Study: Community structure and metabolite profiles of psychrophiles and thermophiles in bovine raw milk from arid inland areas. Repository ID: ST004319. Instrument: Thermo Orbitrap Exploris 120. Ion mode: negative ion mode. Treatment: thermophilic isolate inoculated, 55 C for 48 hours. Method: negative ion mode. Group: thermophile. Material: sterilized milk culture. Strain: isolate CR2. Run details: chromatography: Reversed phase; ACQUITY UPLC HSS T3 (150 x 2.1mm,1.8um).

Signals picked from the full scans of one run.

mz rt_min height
763.606 5.98 3.0e4
554.264 5.99 2.0e5
134.866 5.99 1.2e5
544.103 5.99 1.0e5
352.144 5.99 8.1e4
665.322 5.99 6.3e4
443.318 5.99 6.1e4
664.387 5.99 5.7e4
937.716 5.99 5.2e4
725.070 5.99 5.0e4
122.000 5.99 4.0e4
509.171 5.99 3.8e4
590.125 5.99 3.7e4
217.854 5.99 3.6e4
541.076 5.99 3.5e4
575.185 5.99 2.2e5
539.076 5.99 1.3e5
673.367 5.99 5.6e4
232.925 5.99 5.1e4
231.140 5.99 5.0e4
383.188 5.99 4.6e4
773.535 5.99 3.8e4
404.130 5.99 3.1e4
520.068 6.00 1.5e5
743.439 6.00 6.9e4
665.104 6.00 5.9e4
605.297 6.00 5.8e4
420.183 6.00 5.5e4
629.094 6.00 4.5e4
717.529 6.00 4.1e4
405.188 6.00 3.7e4
515.219 6.00 3.6e4
350.040 6.00 3.5e4
502.072 6.00 3.4e4
213.880 6.00 3.2e4
733.407 6.00 3.0e4
142.929 6.00 2.6e4
553.145 6.00 2.4e5
441.102 6.00 2.1e5
477.344 6.00 6.2e4
463.097 6.00 5.5e4
679.384 6.00 4.6e4
647.387 6.00 3.2e4
524.301 6.01 1.2e5
581.034 6.01 5.7e4
657.122 6.01 3.7e4
327.059 6.01 3.6e4
767.150 6.01 2.7e5
440.218 6.01 2.5e5
849.365 6.01 7.2e4
579.332 6.01 6.5e4
450.264 6.01 5.6e4
422.217 6.01 5.3e4
607.294 6.01 4.8e4
619.276 6.01 3.6e4
545.329 6.01 3.6e4
371.067 6.02 2.8e5
319.229 6.02 1.5e5
713.463 6.02 9.4e4
749.439 6.02 7.6e4
371.245 6.02 6.3e4
759.468 6.02 4.6e4
659.363 6.02 4.3e4
784.137 6.02 6.8e4
360.194 6.02 6.5e4
776.459 6.02 6.5e4
391.226 6.02 5.3e4
868.646 6.02 4.8e4
765.412 6.02 4.6e4
867.073 6.02 4.3e4
389.077 6.03 5.0e4
635.153 6.03 4.6e4
575.303 6.03 4.1e4
583.299 6.03 3.6e4
383.072 6.03 3.5e4
453.114 6.03 1.3e5
323.224 6.03 1.1e5
412.213 6.03 5.9e4
517.262 6.03 5.3e4
803.428 6.03 5.1e4
588.330 6.03 3.3e4
673.397 6.03 3.0e4
341.104 6.04 1.6e5
629.227 6.04 6.3e4
325.239 6.04 5.6e4
562.309 6.04 4.3e4
377.234 6.04 4.2e4
208.935 6.04 3.9e4
463.310 6.04 3.7e4
124.041 6.04 3.2e4
700.416 6.04 3.1e4
396.221 6.04 6.6e4
899.374 6.04 6.5e4
521.371 6.04 5.9e4
509.295 6.04 5.1e4
327.255 6.04 5.0e4
543.137 6.04 4.6e4
757.454 6.04 4.0e4
930.610 6.04 3.9e4
553.177 6.04 3.7e4
541.077 6.04 3.3e4
839.407 6.05 1.5e5
393.171 6.05 1.4e5
615.143 6.05 1.0e5
693.366 6.05 7.1e4
308.268 6.05 6.8e4
603.141 6.05 5.8e4
697.449 6.05 4.2e4
679.369 6.05 1.7e5
329.138 6.05 1.2e5
630.230 6.05 4.1e4
475.200 6.05 3.7e4
369.145 6.05 3.0e4
293.162 6.05 2.0e5
303.234 6.05 4.9e4
331.136 6.05 4.8e4
563.068 6.05 3.3e4
591.465 6.06 1.6e5
519.316 6.06 1.3e5
415.271 6.06 7.5e4
375.258 6.06 4.7e4
716.160 6.06 4.6e4
441.215 6.06 4.3e4
457.334 6.06 4.0e4
616.145 6.06 4.0e4
158.979 6.06 3.3e4
669.452 6.06 3.2e4
771.401 6.06 2.0e5
935.390 6.06 1.6e5
671.429 6.06 1.0e5
720.125 6.06 6.8e4
693.106 6.06 4.9e4
953.400 6.06 4.7e4
394.175 6.06 4.5e4
848.151 6.06 4.2e4
407.205 6.06 3.9e4
831.161 6.07 2.4e5
297.048 6.07 2.3e5
573.209 6.07 1.4e5
443.210 6.07 9.7e4
929.608 6.07 4.4e4
317.213 6.07 6.0e4
725.070 6.08 4.0e4
270.216 6.08 3.9e4
607.129 6.08 3.9e4
517.355 6.08 1.3e5
634.148 6.08 6.2e4
523.306 6.08 4.8e4
661.147 6.08 4.7e4
868.646 6.08 4.2e4
541.076 6.08 3.6e4
439.417 6.08 3.6e4
307.265 6.09 2.5e5
353.216 6.09 7.3e4
239.129 6.09 5.5e4
395.154 6.09 5.0e4
519.177 6.09 4.0e4
483.329 6.09 3.5e4
124.041 6.09 3.1e4
332.282 6.09 2.7e5
469.109 6.09 1.3e5
783.405 6.09 9.3e4
514.072 6.09 6.6e4
267.197 6.09 6.2e4
555.350 6.09 3.4e4
674.516 6.09 3.4e4
278.221 6.09 3.2e4
262.088 6.10 2.1e5
512.075 6.10 1.3e5
331.205 6.10 9.0e4
697.367 6.10 6.5e4
455.318 6.10 5.4e4
138.020 6.10 5.2e4
565.397 6.10 5.0e4
151.015 6.10 4.7e4
455.172 6.10 3.7e4
283.229 6.10 3.6e4
515.124 6.10 9.9e4
667.154 6.10 7.2e4
404.311 6.10 6.0e4
453.193 6.10 5.3e4
665.104 6.10 5.2e4
476.279 6.10 5.0e4
609.425 6.10 5.0e4
702.510 6.10 4.3e4
632.316 6.11 5.8e4
500.280 6.11 4.7e4
544.281 6.11 3.5e4
552.311 6.11 8.6e4
349.240 6.11 6.7e4
679.154 6.11 6.3e4
695.379 6.11 5.1e4
807.596 6.11 5.0e4
715.513 6.11 4.8e4
577.318 6.11 3.7e4
895.173 6.12 1.7e5
576.187 6.12 1.0e5
663.391 6.12 6.6e4
383.187 6.12 5.2e4
590.124 6.12 5.0e4
396.219 6.12 4.6e4
321.211 6.12 2.0e5
355.195 6.12 1.0e5
473.328 6.12 5.4e4
311.224 6.12 4.4e4
673.396 6.12 3.9e4
551.310 6.13 1.4e5
874.671 6.13 5.9e4
309.208 6.13 5.1e4
718.614 6.13 4.6e4
495.156 6.13 2.1e5
833.666 6.13 7.9e4
463.284 6.13 7.2e4
438.193 6.13 4.8e4
757.119 6.13 4.0e4
571.111 6.14 1.9e5
784.138 6.14 5.9e4
303.234 6.14 3.8e4
132.924 6.14 3.7e4
697.482 6.14 3.1e4
653.070 6.14 1.5e5
573.108 6.14 7.5e4
487.210 6.14 5.5e4
626.358 6.14 4.7e4
671.142 6.14 4.3e4
313.239 6.15 1.7e5
643.244 6.15 1.7e5
607.423 6.15 1.6e5
468.215 6.15 1.4e5
698.160 6.15 9.5e4
291.197 6.15 7.4e4
125.900 6.15 4.5e4
849.649 6.15 4.1e4
607.267 6.15 2.7e5
936.446 6.15 1.0e5
747.521 6.15 6.5e4
751.374 6.15 6.4e4
530.329 6.16 5.9e4
182.989 6.16 5.7e4
795.179 6.16 5.1e4
632.171 6.16 5.1e4
659.362 6.16 5.1e4
407.206 6.16 4.7e4
700.416 6.16 4.2e4
595.320 6.16 4.0e4
187.098 6.16 3.3e4
505.283 6.16 1.9e5
403.128 6.16 1.6e5
515.137 6.16 1.5e5
554.347 6.16 1.4e5
959.185 6.16 1.2e5
670.264 6.16 9.8e4
550.112 6.16 9.7e4
725.204 6.16 8.8e4
551.288 6.16 7.6e4
645.243 6.16 7.5e4
511.306 6.16 7.2e4
541.260 6.16 6.7e4
607.345 6.16 6.3e4
854.593 6.16 6.0e4
209.067 6.16 5.9e4
719.489 6.16 5.4e4
609.308 6.16 5.3e4
836.472 6.17 8.2e4
317.073 6.17 5.8e4
122.025 6.17 5.5e4
747.567 6.17 5.1e4
267.197 6.17 4.3e4
671.084 6.17 4.3e4
954.409 6.17 4.3e4
899.469 6.17 2.5e5
349.056 6.17 1.2e5
318.905 6.17 5.8e4
713.444 6.17 5.5e4
523.093 6.17 5.1e4
553.309 6.17 3.1e4
359.085 6.18 2.5e5
476.877 6.18 1.5e5
299.044 6.18 1.3e5
428.874 6.18 1.2e5
430.872 6.18 9.4e4
837.475 6.18 7.1e4
329.110 6.18 6.3e4
316.908 6.18 5.9e4
478.874 6.18 5.3e4
642.269 6.18 3.9e4
298.047 6.18 2.2e5
474.880 6.18 1.6e5
472.883 6.18 9.0e4
370.203 6.18 8.9e4
426.877 6.18 8.0e4
731.167 6.18 8.0e4
592.468 6.18 7.3e4
743.167 6.18 5.5e4
876.508 6.18 5.3e4
171.103 6.18 5.2e4
420.202 6.18 5.1e4
976.740 6.18 3.9e4
608.427 6.19 7.9e4
159.939 6.19 6.3e4
315.058 6.19 6.1e4
691.350 6.19 4.3e4
311.224 6.19 4.1e4
848.150 6.19 7.6e4
674.484 6.19 5.5e4
725.071 6.19 4.8e4
412.213 6.19 3.8e4
717.083 6.20 2.6e5
160.936 6.20 2.1e5
132.868 6.20 1.6e5
762.173 6.20 8.9e4
547.247 6.20 6.1e4
517.262 6.20 6.0e4
647.467 6.20 5.6e4
680.389 6.20 5.4e4
413.181 6.20 4.6e4
128.036 6.20 4.5e4
692.138 6.20 4.5e4
595.320 6.20 4.2e4
544.281 6.20 3.9e4
713.131 6.20 8.1e4
449.255 6.20 6.2e4
849.599 6.20 5.0e4
616.145 6.20 4.6e4
695.468 6.20 4.3e4
745.078 6.21 9.3e4
455.209 6.21 8.1e4
875.506 6.21 6.5e4
543.138 6.21 6.4e4
453.192 6.21 5.2e4
533.229 6.21 4.4e4
383.072 6.21 4.4e4
500.074 6.21 2.9e5
457.333 6.21 2.2e5
709.386 6.21 1.8e5
591.298 6.21 8.8e4
395.115 6.21 8.3e4
557.260 6.21 7.5e4
929.608 6.21 6.1e4
606.308 6.21 6.1e4
239.067 6.21 3.5e4
493.340 6.22 6.0e4
377.242 6.22 5.4e4
383.187 6.22 4.4e4
476.279 6.22 9.1e4
285.112 6.22 8.8e4
264.125 6.22 8.0e4
912.163 6.22 5.6e4
859.192 6.22 5.3e4
876.509 6.22 4.6e4
438.193 6.22 4.2e4
525.095 6.23 2.3e5
515.125 6.23 1.3e5
541.122 6.23 1.2e5
587.104 6.23 8.8e4
527.319 6.23 6.1e4
682.432 6.23 5.2e4
577.185 6.23 5.0e4
730.578 6.23 4.8e4
763.607 6.23 4.2e4
667.154 6.23 4.1e4
591.122 6.23 3.8e4
614.121 6.23 3.0e5
519.067 6.23 3.0e5
450.136 6.23 1.4e5
541.336 6.23 4.5e4
287.109 6.23 4.5e4
576.305 6.24 9.2e4
826.184 6.24 8.0e4
513.311 6.24 2.7e5
549.285 6.24 1.9e5
526.353 6.24 1.2e5
795.179 6.24 7.7e4
551.283 6.24 7.4e4
399.209 6.24 5.8e4
726.627 6.24 5.2e4
782.521 6.25 7.6e4
291.197 6.25 7.1e4
863.485 6.25 1.6e5
860.693 6.25 9.1e4
420.183 6.25 4.9e4
409.185 6.25 4.5e4
239.129 6.25 4.5e4
278.221 6.25 4.1e4
809.091 6.26 2.4e5
727.158 6.26 2.1e5
483.207 6.26 1.8e5
473.283 6.26 1.5e5
777.413 6.26 9.1e4
610.364 6.26 6.3e4
299.260 6.26 6.1e4
311.223 6.26 5.9e4
473.329 6.26 5.7e4
647.388 6.26 5.4e4
665.139 6.26 5.3e4
665.104 6.26 5.0e4
700.495 6.26 4.6e4
674.485 6.26 4.5e4
747.521 6.26 7.2e4
432.342 6.26 7.1e4
